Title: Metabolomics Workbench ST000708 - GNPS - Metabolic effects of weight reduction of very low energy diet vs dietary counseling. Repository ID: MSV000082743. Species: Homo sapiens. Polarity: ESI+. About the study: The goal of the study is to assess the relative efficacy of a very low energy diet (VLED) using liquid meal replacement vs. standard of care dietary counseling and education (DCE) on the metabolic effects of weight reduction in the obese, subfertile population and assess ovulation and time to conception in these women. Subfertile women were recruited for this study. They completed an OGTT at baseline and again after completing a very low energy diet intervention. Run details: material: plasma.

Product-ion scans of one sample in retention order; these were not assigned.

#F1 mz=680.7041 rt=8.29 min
[88.1115:3.1 / 439.2053:5.2 / 495.2636:25.5 / 551.3284:30.7 / 593.5989:2.1 / 607.3824:26.4 / 663.4507:100.0 / 663.6412:2.5 / 680.7065:16.8]

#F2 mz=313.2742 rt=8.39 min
[57.0729:3.3 / 71.0866:2.4 / 91.0552:56.4 / 95.0877:2.6 / 121.0291:1.5 / 149.0226:64.2 / 205.0840:16.7 / 239.0620:2.4 / 239.2363:3.5 / 257.2458:4.5 / 296.1974:2.5 / 313.2728:100.0]

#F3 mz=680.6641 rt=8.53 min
[59.0625:2.6 / 239.2386:2.5 / 263.2408:3.2 / 313.2765:4.3 / 381.2733:3.1 / 381.2943:20.4 / 381.3345:2.7 / 383.3117:59.2 / 407.3152:80.9 / 409.3301:34.2 / 435.3451:15.5 / 437.3579:2.7 / 463.3844:8.8 / 465.3940:6.1 / 491.4036:6.7 / 493.4401:4.4 / 495.2457:3.1 / 495.2679:6.4 / 519.4534:4.3 / 547.4691:24.9 / 551.3289:14.9 / 575.4974:100.0 / 607.3845:13.5 / 607.4052:3.7 / 645.5320:2.7 / 663.4043:2.4 / 663.4511:57.7 / 663.5605:2.7]

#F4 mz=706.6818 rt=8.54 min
[59.0622:9.2 / 88.1187:0.7 / 124.9737:0.9 / 409.3231:7.6 / 409.3742:1.6 / 435.3289:1.8 / 435.3457:4.8 / 463.3699:10.3 / 465.3806:2.3 / 489.3930:2.9 / 491.4023:2.4 / 573.4847:2.8 / 629.5157:4.4 / 629.5356:2.7 / 629.5527:5.6 / 630.6147:4.8 / 671.4822:2.1 / 704.3715:2.1 / 706.6752:100.0]

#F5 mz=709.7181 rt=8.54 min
[59.0639:0.7 / 88.1132:23.8 / 313.2748:2.5 / 586.5902:3.5 / 604.6022:20.0 / 610.6288:4.7 / 619.4969:1.2 / 622.6116:9.9 / 627.5080:7.6 / 627.5311:8.0 / 627.5678:1.2 / 650.1301:2.0 / 669.5197:1.2 / 692.4746:1.3 / 692.4969:5.0 / 709.7170:100.0]

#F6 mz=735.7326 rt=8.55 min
[88.1121:26.7 / 264.2632:2.8 / 612.6482:1.8 / 630.5925:3.4 / 630.6235:14.8 / 648.6063:3.1 / 648.6343:7.3 / 735.7288:100.0]

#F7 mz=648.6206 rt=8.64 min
[250.2484:4.7 / 262.2520:37.8 / 264.2665:4.6 / 280.2567:5.3 / 363.2900:7.0 / 368.4106:2.9 / 600.6187:4.2 / 612.5968:12.8 / 630.6129:100.0 / 631.5485:2.8 / 648.6227:44.1]

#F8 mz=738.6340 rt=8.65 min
[88.1129:17.7 / 433.2867:12.0 / 507.4015:3.7 / 563.4542:5.2 / 580.5385:4.0 / 619.5051:100.0 / 703.5714:2.8 / 738.6333:96.0]

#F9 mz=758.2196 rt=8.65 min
[147.0646:1.8 / 207.0295:1.5 / 221.0823:3.4 / 266.9977:1.0 / 281.0497:17.9 / 295.1015:0.9 / 326.9641:1.7 / 341.0163:8.3 / 355.0679:6.0 / 369.1212:0.6 / 415.0329:6.9 / 429.0864:9.5 / 475.0048:0.5 / 503.1046:14.0 / 758.2184:100.0]

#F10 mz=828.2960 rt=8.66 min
[88.1123:19.4 / 89.0654:1.1 / 243.0784:1.7 / 351.1257:3.8 / 573.4257:0.7 / 713.6356:2.3 / 741.4504:5.6 / 811.6108:1.7 / 828.2983:100.0]

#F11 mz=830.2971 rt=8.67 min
[88.1137:25.5 / 184.0773:1.0 / 689.6438:3.9 / 734.1528:6.1 / 767.5057:4.2 / 770.5743:8.3 / 772.5287:2.1 / 830.2953:100.0]

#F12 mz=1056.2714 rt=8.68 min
[223.0630:1.1 / 266.9946:2.1 / 281.0496:1.9 / 341.0141:3.6 / 355.0688:10.7 / 371.0991:14.1 / 415.0167:0.8 / 429.0896:7.1 / 445.1185:12.6 / 503.0930:1.8 / 503.1295:1.3 / 519.1390:4.8 / 593.1704:0.7 / 1052.8997:1.3 / 1056.2738:100.0]

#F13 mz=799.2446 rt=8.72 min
[59.0626:7.5 / 132.1370:0.7 / 149.0237:3.5 / 167.0377:0.6 / 168.0329:0.9 / 184.0764:0.8 / 391.2869:8.0 / 392.2881:6.0 / 578.5089:0.7 / 659.6263:4.3 / 739.1172:1.8 / 739.3965:2.0 / 739.4377:4.1 / 739.5706:3.8 / 782.6051:1.2 / 799.2479:100.0]

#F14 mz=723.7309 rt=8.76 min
[88.1131:24.4 / 249.2618:0.9 / 250.2507:1.2 / 264.2651:2.4 / 282.2731:0.6 / 333.2596:1.4 / 495.2681:3.8 / 551.3306:4.0 / 588.6151:0.9 / 600.5959:1.6 / 600.6498:1.2 / 603.5347:2.3 / 607.3819:3.7 / 607.4147:1.0 / 608.5585:3.0 / 608.5812:1.7 / 618.6154:12.8 / 624.6271:1.7 / 624.6553:0.7 / 636.5356:0.7 / 636.6044:1.7 / 636.6376:6.8 / 655.5585:0.7 / 663.4456:13.7 / 663.4998:0.7 / 706.4999:11.9 / 706.5356:3.3 / 723.7308:100.0]

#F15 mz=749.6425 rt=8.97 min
[59.0634:4.1 / 264.2691:18.6 / 282.2771:3.1 / 602.6276:2.2 / 614.6204:11.5 / 632.6302:100.0 / 650.6426:30.3 / 749.6366:33.1]

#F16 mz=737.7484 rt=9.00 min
[88.1129:22.1 / 179.0014:5.3 / 180.0013:2.2 / 264.2544:1.5 / 264.2709:2.0 / 431.2760:5.6 / 432.2831:7.5 / 437.3550:2.2 / 438.3658:1.3 / 439.3539:1.7 / 440.3658:1.5 / 440.3820:1.3 / 465.3802:2.6 / 518.4343:1.2 / 520.4357:3.0 / 522.4445:1.3 / 549.4666:1.6 / 579.5356:6.4 / 632.6259:13.2 / 650.6188:3.2 / 650.6461:6.3 / 684.5513:3.0 / 684.5762:5.8 / 702.5743:29.2 / 702.6422:3.5 / 720.5106:6.3 / 720.5866:4.2 / 737.7441:100.0]

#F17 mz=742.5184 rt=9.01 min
[86.1004:2.1 / 124.9961:2.7 / 184.0714:54.8 / 267.0014:3.0 / 352.3541:4.5 / 469.3502:2.9 / 480.3428:2.5 / 507.2950:2.1 / 551.5231:4.9 / 579.5297:2.2 / 599.5021:100.0 / 600.5086:8.3 / 601.4991:13.0 / 627.5218:6.2 / 627.5502:4.2 / 707.5233:5.4]

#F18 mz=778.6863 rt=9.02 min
[88.1128:4.4 / 193.0172:4.9 / 209.0103:2.5 / 221.0480:20.4 / 461.2911:7.3 / 467.4043:2.1 / 473.3252:29.4 / 549.4922:3.2 / 575.4826:2.5 / 575.5124:5.3 / 701.5601:2.9 / 713.5830:2.6 / 725.6085:9.4 / 731.5770:3.6 / 743.6185:100.0 / 760.6529:4.1 / 761.6332:12.9]

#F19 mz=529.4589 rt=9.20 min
[102.1276:1.8 / 139.1256:1.3 / 147.0437:4.8 / 149.0540:0.5 / 159.1136:0.8 / 161.1004:1.1 / 165.0521:0.8 / 179.1103:1.5 / 183.1143:1.2 / 203.1009:3.1 / 219.1708:10.1 / 221.1346:2.6 / 235.1666:16.9 / 259.1658:3.7 / 417.3261:1.7 / 417.3471:3.9 / 473.4000:1.3 / 483.2481:1.0 / 487.4505:12.1 / 487.4721:1.0 / 511.2758:1.0 / 529.4565:100.0]

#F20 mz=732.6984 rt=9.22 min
[88.1129:11.5 / 184.0727:2.3 / 599.4943:0.7 / 696.5524:0.5 / 715.5269:1.6 / 730.2048:1.3 / 730.3475:2.2 / 730.4756:0.7 / 732.6935:100.0]

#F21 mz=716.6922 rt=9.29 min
[59.0636:15.1 / 601.5174:2.3 / 716.6865:100.0]

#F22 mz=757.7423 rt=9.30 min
[55.0571:0.7 / 83.0863:1.3 / 100.1129:23.8 / 281.0543:0.6 / 337.2384:8.2 / 338.2433:6.4 / 397.2901:0.8 / 398.2975:0.7 / 417.3142:0.7 / 429.0764:0.6 / 503.1175:1.0 / 697.5833:20.8 / 755.3181:0.5 / 757.7404:100.0]

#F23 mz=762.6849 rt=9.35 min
[263.2374:5.0 / 463.3779:40.6 / 465.3929:100.0 / 467.4080:8.7 / 489.3928:54.8 / 491.4085:45.2 / 493.4230:4.7 / 517.4221:29.1 / 519.4397:28.7 / 521.4542:3.9 / 545.4554:36.4 / 547.4694:42.7 / 549.4857:2.6 / 573.4873:24.1 / 575.5015:70.3 / 601.5161:27.9 / 680.6203:14.7 / 727.6171:4.1 / 745.6302:20.5 / 760.2286:2.7]

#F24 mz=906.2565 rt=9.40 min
[147.0648:0.7 / 207.0302:1.3 / 221.0837:3.6 / 266.9970:1.0 / 281.0497:4.4 / 295.1024:1.2 / 341.0170:5.4 / 355.0680:13.8 / 369.1208:0.6 / 400.9822:0.7 / 415.0347:1.2 / 429.0869:18.3 / 489.0540:0.6 / 503.1043:1.7 / 577.1261:0.6 / 651.1411:0.7 / 889.2283:1.5 / 903.3586:0.6 / 906.2568:100.0]

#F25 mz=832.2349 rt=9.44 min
[88.1133:1.2 / 147.0665:0.8 / 207.0310:0.8 / 221.0835:3.4 / 266.9976:1.3 / 281.0496:7.2 / 295.0994:1.1 / 341.0143:3.1 / 355.0690:20.9 / 400.9822:1.1 / 415.0344:3.5 / 429.0907:3.6 / 489.0533:1.3 / 503.1086:3.6 / 521.4554:4.8 / 523.4677:0.8 / 575.4807:0.9 / 575.5049:3.6 / 577.1290:2.1 / 577.5078:0.7 / 601.5097:1.0 / 603.5325:1.6 / 725.3329:0.8 / 815.1927:0.7 / 815.2289:1.2 / 815.6904:0.7 / 829.5732:0.9 / 832.2364:100.0]

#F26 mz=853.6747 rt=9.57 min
[59.0613:8.1 / 59.0698:3.9 / 325.2032:5.5 / 511.3869:6.9 / 533.4157:7.1 / 550.3356:8.0 / 559.4421:7.3 / 587.4576:16.5 / 587.4747:5.0 / 598.4836:20.0 / 608.5402:7.6 / 770.6295:5.7 / 771.6400:100.0 / 793.5042:8.7 / 793.6035:17.3 / 802.6182:11.6 / 802.6473:17.4 / 809.5777:5.8 / 809.6075:32.0 / 818.6331:11.7 / 818.6665:24.4 / 819.6263:8.8 / 836.6761:8.9 / 836.7161:11.8]

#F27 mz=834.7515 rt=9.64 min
[88.1128:12.4 / 521.4506:1.0 / 523.4699:1.2 / 535.3293:0.8 / 535.4332:0.6 / 547.4713:1.3 / 549.4885:2.4 / 561.3392:0.5 / 561.4417:0.7 / 567.4490:0.8 / 575.5005:21.3 / 577.5176:13.2 / 603.5347:11.5 / 623.4959:1.7 / 817.6901:1.8 / 834.7437:100.0]

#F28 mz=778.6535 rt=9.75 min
[221.0468:17.5 / 263.2362:4.5 / 461.2948:5.2 / 473.3298:28.4 / 479.4078:57.8 / 481.4232:98.9 / 491.4071:12.4 / 493.4229:28.5 / 495.4366:4.3 / 505.4237:61.6 / 507.4413:51.1 / 519.4376:85.8 / 521.4566:18.4 / 523.4734:5.0 / 533.4553:32.2 / 535.4705:30.3 / 547.4705:22.4 / 549.4873:10.1 / 561.4854:85.5 / 563.5023:26.6 / 575.4978:41.4 / 577.5144:15.8 / 589.5198:16.5 / 591.5355:4.2 / 603.5339:13.7 / 725.6075:10.7 / 743.6146:100.0 / 761.6478:16.3]

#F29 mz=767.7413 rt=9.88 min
[465.3960:4.3 / 466.3955:4.4 / 467.4077:29.3 / 468.4108:50.7 / 493.4235:54.4 / 494.4277:100.0 / 495.4374:19.5 / 496.4425:32.6 / 521.4548:23.1 / 522.4564:48.8 / 523.4684:9.1 / 524.4733:25.0 / 549.4831:24.9 / 550.4898:64.2 / 551.5049:9.4 / 552.5052:26.8 / 577.5163:15.9 / 578.5208:49.7 / 606.5453:2.5 / 750.6711:3.5 / 765.2359:3.0]

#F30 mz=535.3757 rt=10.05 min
[119.0907:3.1 / 147.1079:1.7 / 147.1207:2.6 / 149.1288:2.6 / 175.1429:6.6 / 181.0766:7.6 / 195.1017:5.0 / 197.0802:45.6 / 197.1068:3.0 / 199.1452:3.0 / 201.0899:3.0 / 217.2051:7.3 / 229.1896:7.5 / 231.1026:3.2 / 237.1087:3.3 / 243.2127:3.3 / 251.0459:7.9 / 263.1276:4.6 / 285.2521:1.2 / 307.1195:1.2 / 331.1994:2.6 / 363.1704:22.5 / 371.2285:4.1 / 419.2200:5.8 / 475.2695:7.7 / 518.2111:3.2 / 535.3782:100.0]

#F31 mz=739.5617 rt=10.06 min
[147.1173:1.9 / 149.1254:1.9 / 177.1585:2.8 / 197.0668:3.0 / 197.0813:10.6 / 215.1806:2.3 / 466.4264:9.1 / 581.5508:1.3 / 704.5815:5.6 / 722.7323:10.0 / 739.5576:100.0]

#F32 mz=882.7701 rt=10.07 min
[135.1164:4.1 / 149.1289:4.1 / 163.1468:5.2 / 177.1652:4.4 / 197.0799:63.6 / 198.0835:26.5 / 199.0905:4.7 / 203.1771:4.5 / 237.1105:6.2 / 269.2259:5.1 / 299.2574:5.5 / 368.3300:4.5 / 561.4885:60.9 / 563.4987:6.5 / 583.4753:7.6 / 585.4861:15.1 / 587.4981:5.4 / 597.4880:6.9 / 609.4781:7.3 / 611.5027:8.0 / 615.5780:4.4 / 623.4895:13.6 / 783.6121:6.1 / 800.6848:14.6 / 847.6843:7.7 / 865.7017:100.0 / 875.7056:25.5 / 879.8904:6.0]

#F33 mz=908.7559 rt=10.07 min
[201.1656:1.3 / 215.1734:1.3 / 295.2512:1.2 / 313.2482:1.4 / 337.2722:1.5 / 431.0818:1.6 / 561.4808:10.5 / 561.5254:0.7 / 575.4945:0.7 / 587.4882:2.2 / 587.5212:2.7 / 599.4710:0.7 / 599.5194:1.5 / 601.5030:1.0 / 609.4944:1.0 / 609.5363:1.2 / 611.5013:8.9 / 613.4960:0.7 / 613.5156:1.4 / 623.4923:2.2 / 637.5182:2.1 / 649.5148:4.7 / 655.4990:0.8 / 773.6500:0.8 / 850.7036:0.9 / 873.7335:0.9 / 891.7350:12.4 / 908.7631:100.0]

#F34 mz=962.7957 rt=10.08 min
[100.1150:5.6 / 600.5272:8.9 / 877.7087:64.5 / 877.7488:2.9 / 877.7759:3.0 / 902.7072:4.8 / 902.7331:19.0 / 904.7235:18.8 / 927.8018:16.0 / 945.7833:3.7 / 959.6423:3.7 / 962.8054:100.0]

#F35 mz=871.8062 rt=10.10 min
[243.2087:2.8 / 261.2195:7.2 / 262.2231:3.2 / 313.2725:4.0 / 337.2718:3.4 / 521.4523:2.5 / 522.4575:3.6 / 548.4723:3.3 / 549.4843:2.8 / 550.4864:3.8 / 571.4673:13.1 / 572.4694:23.9 / 573.4841:48.1 / 574.4876:90.6 / 575.4994:52.7 / 576.5025:97.4 / 578.5162:4.2 / 597.4835:38.0 / 598.4872:86.0 / 599.4992:12.8 / 600.5019:30.0 / 601.5134:4.0 / 602.5190:10.7 / 604.5375:2.4 / 626.5189:5.1 / 836.7137:15.0 / 854.7264:100.0 / 868.9684:5.6]

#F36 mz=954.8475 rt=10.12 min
[60.0837:0.6 / 88.1135:1.8 / 100.1104:1.5 / 102.1278:11.0 / 268.9938:0.7 / 281.0522:1.2 / 282.0481:0.7 / 297.0770:1.7 / 341.0161:0.6 / 355.0703:3.4 / 356.0733:1.6 / 358.0682:0.6 / 371.0992:2.8 / 371.1197:0.6 / 372.0901:1.5 / 373.1082:1.0 / 374.1049:0.8 / 429.0759:2.4 / 431.1044:0.6 / 446.1230:0.6 / 521.4669:0.6 / 600.5056:0.6 / 847.5564:2.2 / 907.6274:1.3 / 937.7065:1.8 / 937.7364:2.0 / 937.7708:1.5 / 954.8391:100.0]

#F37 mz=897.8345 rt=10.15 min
[261.2207:3.9 / 263.2372:2.5 / 313.2587:3.3 / 337.2724:3.2 / 339.2903:3.7 / 547.4756:2.9 / 548.4769:4.5 / 549.4880:9.1 / 550.4914:13.5 / 573.4848:3.3 / 574.4870:6.4 / 575.5044:12.1 / 576.5059:20.2 / 597.4863:28.6 / 598.4893:59.1 / 599.5009:47.3 / 600.5054:94.0 / 601.5164:28.8 / 602.5208:61.6 / 604.5365:4.7 / 623.5012:6.6 / 624.5059:19.5 / 625.5173:6.2 / 626.5215:16.5 / 652.5340:9.1 / 862.7353:10.7 / 880.7438:100.0 / 894.9027:3.8]

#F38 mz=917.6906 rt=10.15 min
[88.1124:21.0 / 89.1174:2.3 / 521.4668:1.3 / 522.4677:1.5 / 524.4617:0.7 / 547.4596:1.7 / 548.4648:1.6 / 576.4874:0.7 / 576.5213:1.1 / 597.4895:1.5 / 598.4963:1.7 / 599.4996:1.9 / 600.5039:3.1 / 601.5319:1.7 / 602.5185:1.2 / 604.5370:2.8 / 851.7216:1.3 / 875.7278:0.7 / 917.6851:100.0]

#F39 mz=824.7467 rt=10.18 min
[211.1992:0.7 / 265.2421:0.7 / 522.4551:3.1 / 523.4625:4.5 / 524.4684:8.1 / 525.4731:11.3 / 526.4810:8.0 / 527.4846:4.2 / 527.5179:0.8 / 548.4670:2.7 / 549.4778:8.2 / 550.4806:11.2 / 551.4886:9.9 / 552.4919:3.7 / 553.4904:2.9 / 575.5113:0.7 / 576.5058:1.5 / 577.5050:4.9 / 578.5144:9.1 / 578.5483:1.1 / 579.5126:7.9 / 580.5264:3.1 / 581.5291:2.6 / 605.5274:2.0 / 606.5422:1.5 / 607.5408:2.2 / 807.7238:1.2 / 824.7459:100.0]

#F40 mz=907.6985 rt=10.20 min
[103.1280:3.6 / 281.0498:2.0 / 609.4707:5.9 / 825.6606:23.5 / 825.6969:100.0 / 890.7487:8.9]

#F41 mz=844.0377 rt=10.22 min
[86.8794:5.0 / 509.4498:91.5 / 535.4839:100.0 / 537.4647:12.5 / 547.4811:12.6 / 549.4888:88.6 / 563.4805:25.6 / 563.4907:57.7 / 577.5016:77.9 / 635.8702:27.2]

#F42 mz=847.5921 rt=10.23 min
[263.2365:4.4 / 264.2388:2.2 / 313.2721:2.9 / 545.4503:2.1 / 546.4554:3.6 / 547.4700:37.9 / 548.4733:63.7 / 549.4854:65.2 / 550.4885:100.0 / 551.4995:5.5 / 552.5049:11.4 / 573.4859:54.0 / 574.4889:96.5 / 575.5010:46.3 / 576.5038:87.3 / 577.5147:5.8 / 578.5192:12.3 / 601.5177:22.7 / 602.5201:52.8 / 603.5294:4.0 / 604.5350:10.3 / 812.7171:8.0 / 830.7286:36.8 / 845.0501:6.1]

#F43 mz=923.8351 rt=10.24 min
[203.1792:4.7 / 269.2254:5.4 / 287.2365:6.9 / 288.2390:3.5 / 313.2531:5.4 / 314.2566:2.9 / 337.2753:6.1 / 338.2781:3.6 / 339.2878:6.1 / 340.2910:4.2 / 575.5025:18.1 / 576.5036:31.1 / 600.4999:3.4 / 601.5159:61.2 / 602.5201:100.0 / 603.5327:4.1 / 604.5349:7.6 / 623.4989:16.7 / 624.5037:37.6 / 625.5153:24.8 / 626.5200:52.3 / 628.5373:2.8 / 649.5140:14.8 / 650.5190:31.9 / 652.5356:3.6 / 888.7529:6.6 / 906.7573:81.0 / 920.8439:4.8]

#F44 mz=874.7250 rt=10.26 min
[261.2197:2.4 / 263.2344:4.1 / 264.2399:3.1 / 313.2708:2.1 / 314.2739:2.3 / 573.4846:10.8 / 574.4886:35.9 / 575.4965:64.8 / 576.5037:92.7 / 577.5068:100.0 / 578.5189:17.0 / 579.5229:18.4 / 599.5010:19.2 / 600.5040:65.5 / 601.5076:79.3 / 602.5196:20.9 / 603.5229:25.4 / 605.5372:2.2 / 839.7369:10.2 / 856.7426:2.4 / 857.7469:81.2 / 871.9802:6.0]

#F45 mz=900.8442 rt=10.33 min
[261.2208:2.1 / 263.2358:3.0 / 339.2883:2.5 / 550.4907:2.9 / 551.4922:2.6 / 575.5000:4.9 / 576.5060:9.6 / 577.5104:10.5 / 578.5232:2.1 / 596.8593:2.6 / 598.4904:4.2 / 599.5013:26.2 / 600.5062:73.0 / 601.5118:100.0 / 602.5221:84.3 / 603.5255:98.6 / 604.5374:20.6 / 605.5405:23.0 / 625.5178:2.1 / 626.5224:9.2 / 627.5268:13.3 / 628.5370:3.0 / 629.5424:3.8 / 865.7549:12.0 / 883.7652:93.8 / 897.9142:4.9]

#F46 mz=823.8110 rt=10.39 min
[239.2357:2.1 / 521.4538:6.1 / 522.4584:10.7 / 523.4703:47.5 / 524.4734:72.7 / 549.4858:64.9 / 550.4887:100.0 / 551.4998:21.1 / 552.5051:40.3 / 577.5172:33.1 / 578.5201:68.1 / 580.5343:3.1 / 605.5457:2.0 / 606.5527:6.5 / 806.7280:5.0 / 821.1241:3.7]

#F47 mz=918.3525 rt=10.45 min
[611.9336:2.4 / 612.8837:23.8 / 613.8895:100.0 / 614.8967:25.3 / 915.4151:2.5 / 918.3492:87.5]

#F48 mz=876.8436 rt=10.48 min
[263.2359:2.9 / 264.2402:2.7 / 265.2490:2.6 / 574.4886:4.8 / 575.5018:31.9 / 576.5066:80.6 / 577.5108:100.0 / 578.5219:73.3 / 579.5250:80.7 / 601.5191:21.5 / 602.5226:76.5 / 603.5255:91.4 / 604.5381:8.7 / 605.5410:9.9 / 841.7552:5.4 / 859.7669:32.2 / 873.9940:4.9]

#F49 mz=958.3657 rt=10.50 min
[59.0621:4.6 / 59.0706:1.4 / 74.0974:2.8 / 88.1157:7.4 / 100.1110:1.8 / 102.1275:49.6 / 613.8929:1.2 / 955.7886:1.4 / 958.3725:100.0]

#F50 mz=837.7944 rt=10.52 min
[523.4724:2.9 / 524.4769:4.0 / 535.4733:3.0 / 536.4748:7.4 / 537.4861:37.3 / 538.4886:65.0 / 549.4851:9.3 / 550.4878:19.2 / 551.5015:14.7 / 552.5078:28.6 / 563.5015:44.5 / 564.5060:100.0 / 565.5165:5.9 / 566.5185:14.6 / 577.5193:23.3 / 578.5211:59.6 / 591.5319:5.1 / 592.5352:12.3 / 820.7455:3.4]

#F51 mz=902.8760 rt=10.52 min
[263.2347:2.0 / 340.2913:2.1 / 576.5030:2.2 / 577.5137:6.0 / 578.5209:10.4 / 579.5233:10.0 / 599.5037:6.7 / 600.5049:23.2 / 601.5124:48.1 / 602.5210:80.1 / 603.5248:100.0 / 604.5369:60.7 / 605.5394:68.6 / 606.5490:4.8 / 607.5549:6.0 / 627.5332:2.7 / 628.5366:10.8 / 629.5392:14.2 / 867.7673:8.1 / 885.7790:55.4 / 899.9204:5.2]
